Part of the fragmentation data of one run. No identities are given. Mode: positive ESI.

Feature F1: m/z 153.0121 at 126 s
peak_list = {76.9792: 48, 78.9976: 344, 88.9895: 51, 89.9029: 66, 97.0075: 1000, 101.0122: 107, 104.9943: 90, 108.9878: 83, 123.0087: 157, 124.9941: 52, 125.9577: 61, 140.9836: 210, 141.0159: 272, 142.9934: 46}

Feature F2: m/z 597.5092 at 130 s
peak_list = {88.0787: 81, 95.0100: 167, 154.9822: 225, 248.8618: 83, 451.4971: 279, 499.0080: 84, 507.4975: 226, 519.4978: 218, 528.4989: 1000, 528.9998: 291, 529.4803: 111, 537.5013: 135, 545.9783: 164, 565.9650: 151}

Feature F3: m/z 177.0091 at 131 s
peak_list = {86.0025: 273, 86.9949: 193, 91.0555: 73, 95.0097: 1000, 96.0066: 314, 97.0002: 90, 104.0143: 486, 105.0136: 107, 116.0064: 297, 117.0054: 144, 118.0000: 72, 125.0117: 103, 126.0097: 133, 147.0089: 118}

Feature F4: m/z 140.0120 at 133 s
peak_list = {76.9622: 247, 78.9581: 175, 78.9914: 348, 80.9926: 220, 87.9929: 219, 91.9804: 123, 93.9452: 125, 97.0061: 332, 98.0123: 96, 99.0045: 1000, 101.9968: 276, 124.9681: 128, 124.9991: 99, 125.9572: 130}

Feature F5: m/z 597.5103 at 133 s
peak_list = {95.0100: 82, 170.9608: 68, 172.9973: 81, 247.9376: 97, 250.9138: 79, 451.4861: 85, 498.5023: 94, 519.4951: 297, 528.4978: 1000, 528.9923: 107, 537.5029: 98, 545.4962: 73, 545.9634: 122, 565.9683: 145}

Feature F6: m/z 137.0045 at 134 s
peak_list = {77.9885: 186, 86.0033: 401, 86.9933: 643, 87.9885: 47, 94.9869: 47, 95.0096: 1000, 95.9992: 723, 99.0054: 52, 102.9542: 74, 104.0140: 425, 108.0106: 52, 109.9889: 82, 116.0070: 115, 116.9970: 78}

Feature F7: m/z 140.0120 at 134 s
peak_list = {78.9981: 103, 79.0211: 241, 80.9941: 443, 88.9919: 713, 97.0085: 1000, 99.0042: 881, 103.0001: 262, 115.0163: 155, 117.0118: 127, 122.9509: 192, 124.9618: 197, 124.9942: 134, 125.9508: 173, 134.9631: 278}

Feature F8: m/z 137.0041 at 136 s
peak_list = {77.9865: 204, 86.0026: 241, 86.9927: 460, 87.9837: 35, 87.9936: 40, 95.0103: 1000, 95.9993: 595, 97.0010: 119, 99.0148: 57, 102.9490: 59, 104.0157: 365, 107.9909: 55, 108.9893: 41, 116.0060: 140}

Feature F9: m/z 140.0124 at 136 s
peak_list = {78.9577: 180, 78.9956: 197, 80.9910: 197, 92.9784: 228, 97.0085: 730, 98.9397: 172, 99.0030: 1000, 101.9949: 344, 107.0016: 178, 110.0112: 229, 124.9257: 170, 124.9642: 409, 125.9650: 455, 131.9932: 198}

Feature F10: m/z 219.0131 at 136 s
peak_list = {79.0161: 52, 80.9927: 77, 99.0038: 119, 122.9842: 49, 134.9563: 123, 140.9965: 110, 143.9259: 34, 143.9850: 120, 152.9708: 97, 157.0270: 35, 158.9556: 62, 159.0080: 1000, 161.9965: 54, 219.0091: 121}

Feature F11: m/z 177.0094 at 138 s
peak_list = {86.0034: 354, 86.9932: 295, 95.0090: 1000, 96.0021: 296, 97.0035: 121, 104.0143: 462, 108.9949: 172, 110.9860: 64, 116.0054: 244, 117.0033: 235, 117.9987: 74, 125.0126: 79, 137.0053: 69, 147.0063: 112}

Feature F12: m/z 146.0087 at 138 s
peak_list = {70.9552: 419, 77.9862: 196, 86.0034: 387, 86.9938: 417, 90.9488: 255, 95.0108: 1000, 95.9980: 505, 98.9620: 178, 104.0174: 365, 116.0056: 340, 116.9089: 177, 117.9727: 170, 134.9200: 300, 136.9174: 194}

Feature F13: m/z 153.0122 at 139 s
peak_list = {78.9944: 97, 97.0078: 1000, 104.9573: 88, 104.9949: 105, 109.0124: 99, 110.0184: 429, 118.0186: 135, 122.9680: 83, 123.0134: 87, 128.0609: 117, 134.9415: 99, 140.9789: 292, 141.0153: 227, 141.9881: 208}

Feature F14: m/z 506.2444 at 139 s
peak_list = {109.0293: 30, 112.0765: 47, 127.0424: 27, 130.0868: 130, 137.0583: 54, 167.0377: 22, 171.0788: 25, 191.1080: 32, 195.1066: 42, 242.1405: 24, 257.1269: 24, 285.1340: 23, 303.2974: 25, 506.2416: 1000}

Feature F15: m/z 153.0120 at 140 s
peak_list = {74.9289: 111, 78.9973: 266, 79.0191: 72, 93.0366: 64, 97.0075: 1000, 101.0134: 263, 106.9778: 128, 108.9935: 150, 109.0118: 97, 110.0198: 153, 119.9113: 81, 139.0010: 225, 140.9789: 111, 141.0136: 77}

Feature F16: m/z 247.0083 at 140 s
peak_list = {90.9039: 289, 125.0014: 195, 140.9979: 272, 143.0125: 558, 143.9842: 415, 153.8936: 427, 159.0083: 1000, 168.9174: 401, 168.9933: 518, 171.9043: 579, 186.9292: 604, 187.0019: 726, 189.9144: 120, 204.9403: 100}

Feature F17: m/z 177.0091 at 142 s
peak_list = {76.9980: 81, 86.0029: 382, 87.9979: 107, 95.0096: 1000, 96.0058: 290, 97.0044: 155, 104.0141: 548, 105.0127: 152, 108.9959: 74, 116.0050: 363, 117.0049: 241, 125.0108: 84, 126.0098: 167, 147.0061: 80}

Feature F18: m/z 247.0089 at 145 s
peak_list = {90.9032: 207, 108.9127: 112, 125.0047: 154, 140.9971: 232, 143.0135: 548, 143.9846: 283, 153.8950: 303, 159.0077: 1000, 168.9182: 317, 168.9904: 372, 171.9058: 554, 186.9280: 686, 187.0031: 780, 189.9174: 131}

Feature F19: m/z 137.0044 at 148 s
peak_list = {76.9976: 110, 77.9879: 497, 86.0027: 392, 86.9933: 896, 87.9290: 103, 95.0092: 1000, 95.9988: 600, 96.8988: 72, 102.9497: 110, 104.0151: 572, 105.0165: 79, 107.9963: 92, 116.0070: 242, 125.0134: 172}

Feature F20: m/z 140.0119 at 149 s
peak_list = {79.0185: 871, 80.9930: 389, 88.9915: 688, 96.9930: 305, 97.0085: 1000, 99.0030: 505, 109.0158: 396, 110.0066: 139, 120.9869: 189, 122.9714: 221, 124.9660: 364, 127.0029: 684, 136.9324: 309}

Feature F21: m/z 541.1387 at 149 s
peak_list = {145.0650: 106, 154.9883: 166, 197.0181: 191, 215.0138: 168, 247.0373: 119, 345.0439: 152, 345.0814: 106, 368.0693: 230, 378.7430: 114, 379.0786: 1000, 380.0833: 339, 386.9810: 119, 421.3043: 98, 541.1312: 924}

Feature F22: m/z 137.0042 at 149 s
peak_list = {77.0000: 36, 77.9627: 64, 77.9888: 246, 86.0031: 250, 86.9921: 773, 95.0089: 1000, 95.1084: 46, 95.9985: 766, 97.0017: 184, 102.9536: 67, 104.0143: 545, 108.0099: 50, 116.0079: 40, 120.9627: 40}

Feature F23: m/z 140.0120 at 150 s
peak_list = {81.0235: 115, 88.9967: 387, 97.0085: 1000, 99.0033: 418, 106.9566: 203, 110.0099: 208, 122.9717: 370, 124.9586: 102, 127.9543: 162, 128.9926: 103}

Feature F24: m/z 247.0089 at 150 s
peak_list = {90.9039: 318, 125.0020: 311, 140.9987: 275, 143.0119: 627, 143.9841: 275, 153.8945: 434, 159.0075: 899, 168.9187: 288, 168.9911: 462, 171.9049: 657, 186.9277: 1000, 187.0035: 884, 189.9182: 156, 204.9368: 141}

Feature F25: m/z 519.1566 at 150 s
peak_list = {91.0541: 119, 119.0516: 211, 132.1035: 70, 136.9682: 87, 141.0356: 70, 147.0457: 1000, 148.0492: 80, 172.9993: 86, 175.0383: 234, 214.0768: 82, 264.0820: 70, 289.0859: 77, 314.1085: 72, 365.3140: 76}

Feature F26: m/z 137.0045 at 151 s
peak_list = {76.9968: 47, 77.9874: 406, 78.0109: 71, 86.0034: 308, 86.9927: 1000, 87.9269: 75, 95.0099: 805, 95.9991: 892, 97.0028: 67, 99.0047: 69, 104.0146: 433, 116.0057: 82, 120.9619: 36, 125.0119: 44}

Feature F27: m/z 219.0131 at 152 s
peak_list = {97.0057: 50, 122.9875: 79, 125.9750: 45, 134.9564: 43, 140.9688: 34, 140.9977: 62, 143.9843: 271, 152.9683: 60, 158.9547: 121, 159.0083: 1000, 219.0124: 95}

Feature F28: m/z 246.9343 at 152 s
peak_list = {90.9034: 218, 125.0011: 248, 125.9736: 137, 140.9972: 401, 143.0124: 703, 143.9836: 438, 153.8951: 501, 159.0083: 1000, 168.9177: 278, 168.9932: 261, 171.9059: 904, 186.9286: 590, 187.0030: 813, 189.9141: 225}

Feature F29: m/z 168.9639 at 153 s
peak_list = {79.0054: 211, 100.0012: 368, 100.9998: 1000, 101.9890: 772, 108.9198: 182, 109.0040: 194, 110.0013: 462, 111.0045: 199, 112.0020: 230, 122.9799: 238, 126.9207: 174, 127.9884: 304, 138.0188: 156, 159.0083: 436}

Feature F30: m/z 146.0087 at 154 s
peak_list = {70.9581: 149, 77.9867: 223, 78.9992: 179, 85.9996: 352, 86.9932: 410, 95.0087: 1000, 95.9984: 310, 98.9999: 129, 104.0134: 526, 107.0039: 124, 108.9588: 293, 116.9114: 250, 118.0012: 168, 134.9214: 165}

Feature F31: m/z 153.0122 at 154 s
peak_list = {78.9973: 1000, 84.9340: 156, 88.9920: 247, 90.9509: 199, 97.0076: 562, 101.0144: 235, 110.0188: 228, 118.0147: 114, 123.0094: 513, 125.9577: 114, 127.0009: 122, 139.0010: 295, 141.9891: 401, 142.9904: 191}

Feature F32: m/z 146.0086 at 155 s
peak_list = {80.0141: 120, 86.0021: 254, 86.9922: 735, 87.0405: 103, 87.9978: 104, 90.9450: 508, 95.0100: 1000, 95.9980: 191, 102.9407: 115, 104.0149: 543, 109.9714: 129, 116.0093: 225, 124.9905: 114, 134.9179: 191}

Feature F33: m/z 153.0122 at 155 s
peak_list = {72.9319: 241, 78.9960: 219, 90.9459: 176, 97.0080: 1000, 99.0091: 129, 101.0159: 228, 110.0175: 260, 115.9802: 128, 118.0179: 146, 123.0090: 213, 132.0161: 256, 139.0029: 427, 140.9770: 219, 141.0166: 443}

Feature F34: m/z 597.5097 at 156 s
peak_list = {154.9901: 266, 155.9831: 78, 172.9995: 82, 247.9327: 84, 433.9392: 109, 453.9646: 108, 498.4974: 74, 499.0155: 81, 519.4903: 174, 528.4987: 1000, 528.9990: 349, 537.5040: 225, 545.4830: 87, 545.9583: 82}

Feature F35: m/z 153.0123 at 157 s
peak_list = {74.9301: 84, 88.9524: 228, 88.9903: 96, 97.0093: 1000, 101.0131: 194, 108.9886: 143, 110.0197: 126, 118.0174: 205, 123.0096: 183, 123.9767: 233, 140.9810: 282, 141.0171: 231, 141.9855: 189, 142.9969: 181}

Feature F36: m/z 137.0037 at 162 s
peak_list = {76.9973: 117, 77.9879: 202, 86.0036: 252, 86.9929: 923, 87.9966: 58, 95.0085: 1000, 95.9992: 713, 97.0034: 50, 104.0154: 294, 105.0051: 60, 107.9929: 46, 116.0058: 107, 118.9991: 34}

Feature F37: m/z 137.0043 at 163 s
peak_list = {77.9682: 57, 77.9882: 339, 78.9832: 66, 86.0031: 321, 86.9925: 790, 87.9286: 63, 87.9974: 65, 95.0088: 1000, 95.9989: 688, 97.0037: 155, 99.0061: 70, 102.9526: 67, 104.0147: 566, 116.0057: 117}

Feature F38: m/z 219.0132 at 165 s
peak_list = {79.0206: 56, 97.0078: 50, 125.9738: 64, 134.9585: 104, 140.9963: 136, 143.9271: 44, 143.9848: 501, 150.9511: 51, 152.9644: 71, 158.9561: 44, 159.0076: 1000, 161.9901: 64, 200.9796: 57, 219.0162: 104}

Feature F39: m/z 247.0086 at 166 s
peak_list = {90.9047: 218, 109.9773: 143, 140.9963: 248, 143.0134: 453, 143.9854: 354, 153.8954: 388, 159.0085: 907, 168.9204: 227, 168.9907: 295, 171.9058: 591, 186.9286: 1000, 187.0021: 910, 189.9129: 230, 204.9426: 127}

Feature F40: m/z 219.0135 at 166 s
peak_list = {99.0424: 35, 101.9257: 31, 125.9724: 65, 126.9790: 31, 134.9570: 68, 140.9991: 207, 143.9841: 256, 152.9752: 40, 159.0081: 1000, 160.0094: 31, 176.9796: 67, 219.0120: 32}

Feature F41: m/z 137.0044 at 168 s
peak_list = {74.0170: 52, 77.9874: 276, 86.0016: 373, 86.1219: 55, 86.9926: 555, 87.9960: 97, 95.0098: 1000, 95.9978: 804, 97.0033: 84, 102.9525: 82, 104.0146: 597, 107.0013: 46, 116.0050: 94, 125.0110: 63}

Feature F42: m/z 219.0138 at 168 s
peak_list = {103.9085: 35, 125.9753: 71, 134.9525: 31, 140.9958: 187, 143.9847: 293, 145.9851: 53, 152.9698: 106, 159.0072: 1000, 161.0087: 36, 161.9946: 33, 196.9536: 50, 219.0118: 99}

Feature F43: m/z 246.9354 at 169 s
peak_list = {90.9029: 288, 125.0001: 220, 126.9285: 80, 143.0112: 470, 143.9849: 383, 153.8954: 163, 159.0079: 1000, 168.9193: 193, 168.9916: 194, 171.9057: 496, 186.9296: 653, 187.0035: 566, 189.9157: 242, 204.9402: 77}

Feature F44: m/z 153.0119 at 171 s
peak_list = {70.9434: 126, 74.9292: 353, 75.9500: 101, 97.0076: 1000, 106.9224: 100, 106.9703: 100, 123.0113: 93, 124.9819: 159, 137.9198: 116, 140.9817: 209, 141.0165: 326, 141.9812: 125, 142.1806: 111, 143.0114: 103}

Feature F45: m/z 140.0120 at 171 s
peak_list = {80.0261: 278, 80.9947: 167, 87.9977: 222, 95.0084: 291, 97.0072: 587, 97.9993: 195, 98.9982: 572, 107.0035: 193, 110.0099: 240, 110.9879: 307, 117.0185: 380, 122.9684: 174, 124.9658: 1000, 125.9719: 309}

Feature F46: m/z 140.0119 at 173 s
peak_list = {78.9960: 362, 80.9937: 524, 85.9667: 235, 96.9683: 327, 97.0055: 990, 99.0034: 1000, 105.9999: 440, 106.9535: 329, 117.0121: 538, 118.9981: 792, 119.0155: 413, 125.9681: 241, 126.9601: 290, 126.9820: 337}

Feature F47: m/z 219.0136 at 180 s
peak_list = {91.0524: 37, 97.0059: 58, 122.9689: 37, 122.9881: 81, 125.9700: 53, 138.9408: 36, 140.9961: 146, 143.9848: 630, 145.9758: 58, 152.9690: 57, 159.0075: 1000, 182.9837: 34, 200.9991: 57}

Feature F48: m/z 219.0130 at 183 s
peak_list = {97.0085: 75, 99.0074: 43, 106.9226: 36, 106.9796: 55, 118.0003: 93, 119.9378: 78, 134.9560: 90, 140.9969: 123, 143.9857: 506, 155.9808: 37, 159.0092: 1000, 160.0064: 51, 161.0121: 62, 219.0107: 88}

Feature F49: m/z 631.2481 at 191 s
peak_list = {84.0442: 48, 114.0553: 185, 130.0517: 42, 142.0505: 257, 196.0975: 126, 232.0532: 49, 302.1309: 115, 499.2397: 36, 511.2419: 39, 543.2291: 1000, 544.2338: 281, 545.2289: 214, 589.2415: 80, 631.2473: 829}

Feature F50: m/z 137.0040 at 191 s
peak_list = {74.9760: 34, 76.9923: 37, 77.9869: 226, 86.0046: 146, 86.9928: 494, 87.9943: 66, 93.1190: 36, 95.0105: 1000, 95.9984: 655, 96.9996: 95, 104.0150: 411, 105.0060: 54, 116.0059: 89, 118.9361: 54}

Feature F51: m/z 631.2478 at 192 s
peak_list = {84.0440: 68, 114.0554: 111, 142.0507: 226, 196.0975: 109, 214.1095: 56, 232.0520: 60, 258.0695: 43, 302.1306: 109, 511.2486: 78, 543.2288: 1000, 544.2351: 269, 545.2310: 172, 589.2390: 87, 631.2465: 706}

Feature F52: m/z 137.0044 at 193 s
peak_list = {76.9973: 109, 77.9870: 171, 86.0039: 233, 86.9714: 86, 86.9934: 1000, 95.0096: 772, 95.9987: 548, 100.9870: 67, 102.9519: 49, 104.0151: 376, 104.0800: 49, 116.0076: 201, 116.9975: 62, 118.9941: 43}

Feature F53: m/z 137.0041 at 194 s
peak_list = {77.0003: 95, 77.9865: 305, 86.0046: 298, 86.9927: 895, 87.9259: 94, 87.9993: 112, 89.9902: 87, 95.0090: 1000, 95.9985: 885, 97.0116: 69, 104.0145: 377, 116.0079: 120, 116.9942: 98, 125.0110: 111}

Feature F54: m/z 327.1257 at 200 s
peak_list = {129.0698: 69, 142.0782: 74, 143.0877: 78, 147.0815: 76, 156.0924: 93, 169.0667: 85, 175.0753: 344, 187.1118: 71, 199.1119: 99, 201.0908: 86, 212.0836: 410, 227.1077: 708, 267.0992: 66, 327.1225: 1000}

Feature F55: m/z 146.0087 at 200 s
peak_list = {70.9588: 177, 86.0038: 431, 86.9909: 1000, 88.0009: 522, 89.9892: 374, 94.9927: 204, 95.0110: 286, 95.9990: 555, 99.0041: 174, 104.0164: 703, 106.9757: 182, 116.0062: 283, 125.0153: 246, 134.9187: 212}

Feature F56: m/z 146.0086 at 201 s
peak_list = {70.9580: 104, 73.9381: 88, 86.0051: 582, 86.9880: 215, 87.0977: 78, 90.9483: 112, 95.0110: 1000, 95.9979: 388, 100.9455: 70, 104.0141: 502, 108.9513: 71, 114.9140: 71, 116.0069: 174, 116.9131: 83}

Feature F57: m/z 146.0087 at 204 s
peak_list = {77.9888: 163, 85.9936: 290, 86.9728: 174, 86.9925: 383, 88.9395: 141, 90.9482: 334, 95.0094: 1000, 95.9994: 671, 102.9462: 133, 104.0122: 431, 116.0035: 137, 122.9673: 154, 125.0131: 137, 136.9220: 312}

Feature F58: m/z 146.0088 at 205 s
peak_list = {77.9882: 202, 85.9989: 191, 86.9933: 571, 87.9252: 138, 87.9972: 71, 95.0088: 1000, 104.0141: 171, 107.9679: 93, 116.0488: 104, 120.9403: 77, 122.9749: 55, 125.0112: 124, 134.9184: 139, 138.9745: 178}

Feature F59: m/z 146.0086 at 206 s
peak_list = {74.0154: 236, 85.9174: 224, 86.0046: 433, 86.0330: 166, 86.9900: 448, 90.9483: 353, 94.9854: 232, 95.0109: 317, 95.9976: 1000, 104.0145: 775, 105.0075: 289, 116.0082: 200, 134.9174: 231, 138.9384: 170}

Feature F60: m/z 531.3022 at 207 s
peak_list = {107.0858: 357, 109.0633: 195, 117.0723: 128, 121.0671: 131, 135.0815: 181, 163.0769: 1000, 215.1495: 98, 221.1345: 91, 225.1275: 130, 255.1366: 343, 295.1708: 312, 296.1704: 123, 313.1806: 729, 397.2399: 206}

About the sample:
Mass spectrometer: Maxis II HD Bruker q-TOF
Run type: standard
Data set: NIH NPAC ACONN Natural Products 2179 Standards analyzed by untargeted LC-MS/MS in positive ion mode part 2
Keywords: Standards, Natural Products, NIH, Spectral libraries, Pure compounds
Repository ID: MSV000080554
